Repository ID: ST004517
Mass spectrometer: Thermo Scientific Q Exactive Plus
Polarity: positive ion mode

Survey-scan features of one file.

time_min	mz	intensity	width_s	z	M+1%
9.60	530.311	5.7e5	4	2	51
9.62	473.619	6.8e5	7	3	70
9.62	532.314	5.7e5	7	2	59
9.62	448.223	5.3e5	3	1	29
9.63	480.955	7.1e5	3	-	-
9.63	418.212	6.5e5	6	1	26
9.66	753.471	3.1e6	3	2	72
9.66	744.958	9.6e5	3	2	66
9.67	695.348	8.3e5	4	1	37
9.69	492.634	2.3e6	6	3	60
9.69	486.959	1.8e6	5	3	75
9.69	481.283	1.4e6	5	3	78
9.69	738.447	8.0e5	6	2	80
9.69	207.065	6.6e5	5	-	-
9.69	269.102	6.5e5	4	-	-
9.69	682.327	5.7e5	10	1	38
9.70	569.350	3.1e6	3	2	53
9.70	560.837	1.2e6	4	2	60
9.70	488.294	8.3e5	7	3	83
9.70	552.324	5.8e5	3	2	44
9.71	495.631	7.2e5	4	-	-
9.71	489.955	5.7e5	4	3	74
9.73	343.191	7.3e5	4	2	38
9.73	554.327	5.0e5	7	2	52
9.74	775.484	2.2e6	4	2	76
9.74	766.971	5.2e5	4	2	98
9.75	501.634	1.9e6	4	3	73
9.75	495.960	1.4e6	6	3	66
9.75	760.461	6.2e5	6	2	78
9.77	507.310	2.1e6	6	3	63
9.77	502.970	7.7e5	6	3	72
9.77	418.212	5.4e5	5	-	-
9.78	510.306	8.0e5	3	-	-
9.79	591.364	2.3e6	3	2	48
9.79	190.086	1.2e6	4	1	12
9.79	582.850	1.1e6	3	2	63
9.79	448.223	7.0e5	4	1	27
9.79	130.065	5.3e5	6	-	-
9.81	797.497	1.7e6	3	2	73
9.81	739.374	6.7e5	4	1	37
9.82	782.474	5.7e5	6	2	60
9.82	726.354	5.0e5	10	1	37
9.83	521.985	2.1e6	6	3	80
9.83	516.310	2.0e6	5	3	74
9.83	510.634	1.5e6	4	3	65
9.83	606.328	7.2e5	4	1	33
9.83	408.311	5.0e5	4	-	-
9.85	517.645	7.1e5	7	3	81
9.85	524.981	6.5e5	4	-	-
9.85	519.306	5.1e5	4	3	83
9.87	613.377	1.8e6	4	2	55
9.87	819.510	1.3e6	3	2	86
9.87	365.205	1.3e6	4	2	35
9.87	604.863	8.5e5	4	2	66
9.87	232.146	6.7e5	3	-	-
9.87	414.929	6.2e5	3	3	55
9.87	409.231	6.0e5	6	2	40
9.87	356.691	5.8e5	4	2	40
9.90	536.660	2.1e6	6	3	79
9.90	530.985	1.8e6	5	3	83
9.90	525.310	1.5e6	5	3	71
9.90	442.316	1.2e6	4	1	23
9.90	371.258	6.3e5	4	-	-
9.90	389.269	5.8e5	4	-	-
9.91	539.657	6.1e5	4	-	-
9.91	783.400	5.4e5	5	1	32
9.91	533.981	5.0e5	4	3	80
9.93	532.320	9.4e5	6	3	71
9.93	418.212	5.8e5	4	1	26
9.94	841.523	1.2e6	4	2	82
9.94	293.196	9.6e5	9	1	16
9.94	621.328	7.8e5	4	1	35
9.94	432.186	4.9e5	5	-	-
9.97	557.011	4.4e6	6	3	84
9.97	551.336	1.9e6	6	3	76
9.97	545.660	1.8e6	5	3	74
9.97	539.985	1.3e6	5	3	75
9.97	429.605	1.2e6	4	3	53
9.97	635.389	1.2e6	4	2	67
9.97	626.876	6.8e5	3	2	65
9.98	554.332	5.9e5	4	-	-
9.98	332.207	5.5e5	4	-	-
9.99	387.217	1.7e6	5	2	37
9.99	423.759	9.9e5	3	2	43
9.99	428.015	9.2e5	3	2	31
9.99	424.010	9.0e5	3	-	-
9.99	428.266	8.7e5	3	-	-
9.99	863.536	8.5e5	4	2	84
9.99	546.995	7.9e5	6	3	84
9.99	420.205	6.0e5	5	1	18
9.99	432.523	5.1e5	3	-	-
9.99	432.272	4.9e5	3	2	58
10.01	407.279	1.9e6	4	1	25
10.01	378.704	7.1e5	5	2	34
10.02	844.453	3.6e6	4	1	43
10.02	422.730	2.3e6	5	2	44
10.02	566.011	1.9e6	6	3	70
10.02	560.336	1.8e6	4	3	78
10.02	330.155	1.8e6	4	1	14
10.02	414.217	1.3e6	5	2	42
10.02	554.662	1.2e6	6	3	84
10.02	313.128	1.0e6	4	1	17
10.02	207.065	9.9e5	4	-	-
10.02	335.110	6.6e5	5	-	-
10.05	444.280	1.6e6	4	3	64
10.05	439.273	1.4e6	4	-	-
10.05	657.402	8.6e5	4	2	72
10.05	561.670	8.1e5	6	3	79
10.05	438.605	6.4e5	4	3	50
10.06	579.351	4.1e6	4	3	82
10.06	451.792	2.1e6	4	2	46
10.06	439.022	1.6e6	4	2	47
10.06	452.043	1.6e6	4	-	-
10.06	434.765	1.6e6	4	2	40
10.06	537.389	1.3e6	3	1	32
10.06	443.279	1.2e6	4	2	48
10.06	435.016	1.2e6	4	-	-
10.06	447.535	9.8e5	4	2	51
10.06	447.786	9.3e5	4	-	-
10.06	443.529	9.3e5	4	-	-
10.06	885.549	8.2e5	4	2	96
10.07	384.295	3.0e6	11	1	20
10.07	367.269	1.7e6	11	1	21
10.07	470.228	4.9e5	4	-	-
10.09	586.362	3.9e6	6	3	88
10.09	580.687	1.6e6	6	3	78
10.09	575.011	1.4e6	5	3	90
10.09	569.336	1.1e6	5	3	83
10.09	442.316	6.4e5	3	1	31
10.11	594.027	3.3e6	3	3	94
10.11	450.280	2.2e6	3	-	-
10.11	450.029	2.1e6	3	2	55
10.11	458.542	2.1e6	3	2	43
10.11	445.772	1.9e6	3	2	49
10.11	409.231	1.9e6	6	2	44
10.11	458.793	1.9e6	3	2	87
10.11	446.023	1.9e6	3	1	13
10.11	454.285	1.8e6	3	2	52
10.11	458.955	1.8e6	4	3	94
10.11	454.536	1.6e6	3	2	31
10.11	463.551	1.3e6	3	-	-
10.11	907.563	1.1e6	3	2	86
10.11	576.346	9.0e5	6	3	70
10.11	400.717	8.8e5	6	2	40
10.11	679.415	7.7e5	4	2	74
10.11	447.605	5.7e5	4	3	76
10.11	392.204	5.2e5	6	2	45
10.13	444.743	4.3e6	4	2	43
10.13	888.479	2.3e6	3	1	40
10.13	436.230	2.1e6	4	2	49
10.13	426.321	7.1e5	3	-	-
10.14	601.037	4.1e6	6	3	84
10.14	595.362	1.7e6	6	3	75
10.14	589.686	1.5e6	4	3	88
10.14	584.012	1.1e6	6	3	90
10.14	431.276	6.7e5	3	-	-
10.14	398.275	4.9e5	12	1	24
10.15	333.181	9.2e5	4	1	15
10.17	620.053	4.4e6	3	3	89
10.17	614.377	4.0e6	3	3	100
10.17	608.702	3.4e6	3	3	86
10.17	461.035	2.9e6	3	2	48
10.17	461.286	2.9e6	3	-	-
10.17	465.292	2.9e6	3	2	45
10.17	469.548	2.6e6	3	2	55
10.17	456.778	2.6e6	3	2	44
10.17	469.799	2.5e6	3	-	-
10.17	457.029	2.4e6	3	-	-
10.17	465.542	2.4e6	3	2	29
10.17	474.557	1.3e6	4	-	-
10.17	591.020	7.1e5	6	3	87
10.17	929.576	6.9e5	4	2	79
10.17	457.531	5.5e5	3	-	-
10.17	461.787	5.3e5	4	-	-
10.19	615.713	3.0e6	6	3	97
10.19	565.396	2.1e6	4	1	31
10.19	473.631	1.5e6	4	3	62
10.19	467.956	7.8e5	3	-	-
10.19	462.280	6.8e5	3	3	62
10.21	256.146	1.1e6	3	2	28
10.21	604.362	1.0e6	4	3	87
10.21	598.687	8.3e5	6	3	96
10.21	466.294	7.0e5	6	2	53
10.21	466.544	5.6e5	6	2	29
10.22	466.757	4.1e6	4	2	41
10.22	472.293	2.9e6	3	-	-
10.22	472.042	2.9e6	3	2	52
10.22	468.036	2.9e6	3	-	-
10.22	629.053	2.8e6	3	3	100
10.22	634.728	2.8e6	3	3	94
10.22	476.549	2.8e6	3	-	-
10.22	480.555	2.7e6	3	2	51
10.22	467.785	2.7e6	3	2	55
10.22	480.806	2.6e6	3	-	-
10.22	476.298	2.5e6	3	2	53
10.22	458.243	2.3e6	4	2	49
10.22	431.244	2.3e6	6	2	43
10.22	485.564	2.1e6	3	-	-
10.22	623.377	2.0e6	3	3	89
10.22	422.730	1.1e6	6	2	42
10.22	932.506	9.9e5	4	1	47
10.22	472.794	7.6e5	3	-	-
10.22	951.589	7.1e5	3	2	89
10.22	481.308	6.8e5	4	-	-
10.22	605.696	5.9e5	6	3	86
10.22	477.051	5.9e5	3	-	-
10.22	414.217	5.1e5	6	-	-
10.23	376.233	5.6e5	4	-	-
10.25	630.388	2.4e6	6	3	95
10.25	624.713	9.3e5	6	3	89
10.26	477.551	1.1e6	6	-	-
10.26	488.641	9.9e5	4	3	47
10.26	119.086	8.2e5	6	-	-
10.26	619.037	8.1e5	4	3	87
10.26	482.631	7.1e5	3	3	78
10.26	476.955	7.1e5	3	-	-
10.26	460.247	6.9e5	8	2	37
10.26	613.363	6.3e5	6	3	91
10.26	473.295	4.9e5	6	-	-
10.27	483.048	3.7e6	3	2	48
10.27	483.299	3.5e6	3	-	-
10.27	491.812	3.5e6	3	-	-
10.27	487.305	3.3e6	3	2	60
10.27	491.561	3.3e6	3	2	58
10.27	479.043	3.1e6	3	-	-
10.27	487.556	2.9e6	3	-	-
10.27	478.792	2.8e6	3	2	60
10.27	488.306	2.5e6	6	1	10
10.27	649.404	2.3e6	3	3	93
10.27	643.728	2.1e6	3	3	101
10.27	496.570	2.1e6	3	-	-
10.27	638.053	1.9e6	3	3	95
10.27	492.314	8.8e5	3	-	-
10.27	479.544	8.4e5	3	-	-
10.27	483.800	7.3e5	3	-	-
10.27	488.057	6.6e5	4	-	-
10.29	620.372	5.2e5	6	3	89
10.30	374.181	2.6e6	4	1	17
10.30	357.154	1.1e6	5	1	16
10.30	379.136	5.1e5	5	-	-
10.31	488.769	4.1e6	4	2	48
10.31	480.256	2.2e6	4	2	49
10.31	645.063	1.7e6	6	3	93
10.31	488.557	1.7e6	5	-	-
10.31	639.388	8.5e5	5	3	107
10.31	488.807	8.0e5	6	-	-
10.31	475.537	7.1e5	6	2	58
10.31	471.280	6.5e5	6	2	50
10.31	633.713	6.5e5	5	3	108
10.31	479.794	6.0e5	5	2	59
10.31	628.038	5.9e5	4	3	95
10.31	484.300	5.8e5	5	-	-
10.31	484.050	5.8e5	6	2	52
10.31	480.044	5.7e5	4	-	-
10.31	976.531	5.5e5	4	1	53
10.31	475.788	5.4e5	4	-	-
10.33	494.054	4.2e6	3	2	43
10.33	669.754	4.2e6	3	3	109
10.33	502.818	3.9e6	3	2	64
10.33	494.305	3.9e6	3	-	-
10.33	502.568	3.8e6	3	2	64
10.33	498.311	3.7e6	3	2	55
10.33	498.562	3.6e6	3	-	-
10.33	489.798	3.4e6	3	2	57
10.33	490.049	3.3e6	3	-	-
10.33	507.576	3.0e6	3	-	-
10.33	453.257	2.5e6	6	2	46
10.33	658.403	2.1e6	3	3	104
10.33	664.079	1.9e6	3	3	113
10.33	502.981	1.8e6	3	3	138
10.33	652.728	1.7e6	3	3	85
10.33	444.743	1.2e6	6	2	40
10.33	494.807	9.5e5	3	-	-
10.33	490.550	8.4e5	3	-	-
10.33	491.630	7.4e5	4	3	76
10.33	499.063	7.3e5	4	-	-
10.33	436.231	6.4e5	4	2	42
10.33	995.615	6.2e5	3	2	98
10.33	485.955	5.7e5	3	3	46
10.35	482.259	9.4e5	9	2	49
10.37	509.318	3.6e6	4	2	59
10.37	499.313	2.0e6	6	2	58
10.37	499.564	2.0e6	6	-	-
10.37	659.739	1.6e6	6	3	98
10.37	673.078	1.5e6	4	3	88
10.37	678.754	1.3e6	4	3	109
10.37	495.056	9.3e5	6	2	45
10.37	505.813	9.3e5	4	-	-
10.37	510.070	9.0e5	4	-	-
10.37	486.543	7.8e5	5	2	48
10.37	486.794	7.3e5	4	-	-
10.37	495.307	7.1e5	4	-	-
10.37	491.050	6.7e5	5	-	-
10.37	654.063	6.3e5	6	3	91
10.37	482.287	6.2e5	6	2	44
10.37	648.388	5.9e5	4	3	94
10.37	482.538	5.9e5	5	-	-
10.37	500.065	5.1e5	5	-	-
10.38	513.825	3.7e6	4	-	-
10.38	513.574	3.6e6	4	2	59
10.38	505.312	3.6e6	4	-	-
10.38	509.568	3.3e6	4	-	-
10.38	505.061	3.3e6	4	2	61
10.38	500.804	3.1e6	4	2	65
10.38	501.055	2.9e6	4	2	30
10.38	684.429	2.7e6	4	3	109
10.38	518.583	2.5e6	4	-	-
10.38	514.326	1.0e6	4	-	-
10.38	667.403	9.9e5	4	3	99
10.38	382.280	6.5e5	12	1	22
10.39	510.783	3.8e6	5	2	48
10.39	502.269	1.8e6	5	2	52
10.39	517.657	1.6e6	3	3	77
10.39	511.981	6.6e5	4	-	-
10.39	506.640	5.3e5	3	3	49
10.39	1020.557	5.3e5	3	1	49
10.41	674.414	1.1e6	6	3	97
10.41	274.144	8.9e5	4	1	16
10.41	511.072	5.5e5	5	-	-
10.42	524.831	4.4e6	3	-	-
10.42	524.581	4.0e6	3	2	64
10.42	516.319	4.0e6	3	-	-
10.42	520.575	3.9e6	3	-	-
10.42	516.068	3.9e6	4	2	64
10.42	520.324	3.7e6	3	2	63
10.42	511.811	3.6e6	3	2	60
10.42	512.062	3.4e6	3	-	-
10.42	529.590	3.1e6	3	-	-
10.42	510.319	2.7e6	6	2	47
10.42	475.270	2.7e6	6	2	48
10.42	510.570	2.5e6	6	-	-
10.42	699.105	2.4e6	4	3	102
10.42	302.233	1.9e6	4	1	16
10.42	466.756	1.1e6	6	-	-
10.42	687.754	1.1e6	3	3	85
10.42	525.333	1.1e6	3	-	-
10.42	693.430	1.0e6	4	3	111
10.42	521.077	1.0e6	4	-	-
10.42	516.820	1.0e6	4	-	-
10.42	512.564	9.8e5	4	-	-
10.42	497.550	9.4e5	4	2	52
10.42	502.057	8.9e5	4	1	29
10.42	506.312	8.2e5	6	-	-
10.42	493.544	8.0e5	4	-	-
10.42	682.079	6.9e5	4	3	112
10.42	497.801	6.9e5	4	-	-
10.42	493.295	5.7e5	6	2	60
10.42	663.063	5.0e5	4	3	87
10.42	668.739	4.9e5	6	3	99
10.43	504.273	1.0e6	8	2	48
10.45	689.090	7.5e5	6	3	102
10.45	420.259	5.7e5	4	-	-
10.46	521.577	2.2e6	6	-	-
10.46	521.327	2.1e6	6	2	60
10.46	532.667	1.0e6	4	3	52
10.46	508.557	9.5e5	5	2	52
10.46	513.063	9.1e5	5	-	-
10.46	512.813	8.1e5	6	2	66
10.46	508.807	7.5e5	5	-	-
10.46	504.300	7.5e5	5	2	66
10.46	517.321	7.5e5	6	-	-
10.46	504.550	7.0e5	5	-	-
10.46	526.657	6.4e5	4	3	89
10.46	520.981	6.1e5	4	-	-
10.46	522.078	5.4e5	6	-	-
10.47	527.325	4.2e6	4	-	-
10.47	523.068	4.0e6	3	-	-
10.47	535.587	3.9e6	3	2	59
10.47	535.838	3.8e6	4	-	-
10.47	527.074	3.8e6	4	2	68
10.47	531.582	3.8e6	4	2	35
10.47	531.331	3.6e6	3	2	65
10.47	522.817	3.6e6	4	2	56
10.47	532.796	3.5e6	4	2	53
10.47	540.596	2.1e6	4	-	-
10.47	524.282	1.8e6	5	2	60
10.47	713.780	1.4e6	4	3	106
10.47	523.570	1.1e6	4	-	-
10.47	536.340	1.1e6	4	-	-
10.47	527.826	9.7e5	4	-	-
10.47	708.105	8.1e5	3	3	98
10.47	702.429	7.6e5	3	3	101
10.47	515.306	7.6e5	6	2	53
10.47	696.754	6.2e5	3	3	113
10.50	532.332	2.7e6	6	2	53
10.50	703.765	6.5e5	6	3	99
10.50	609.328	6.2e5	10	1	38
10.51	546.594	3.9e6	3	2	66
10.51	542.588	3.9e6	3	2	34
10.51	538.331	3.9e6	4	-	-
10.51	546.845	3.7e6	3	2	55
10.51	538.081	3.7e6	3	2	66
10.51	533.824	3.5e6	3	2	65
10.51	542.337	3.5e6	3	2	68
10.51	534.075	3.4e6	3	-	-
10.51	551.602	2.9e6	3	-	-
10.51	532.583	2.4e6	5	-	-
10.51	547.007	1.6e6	3	3	129
10.51	497.784	1.3e6	6	2	43
10.51	728.456	1.2e6	3	3	122
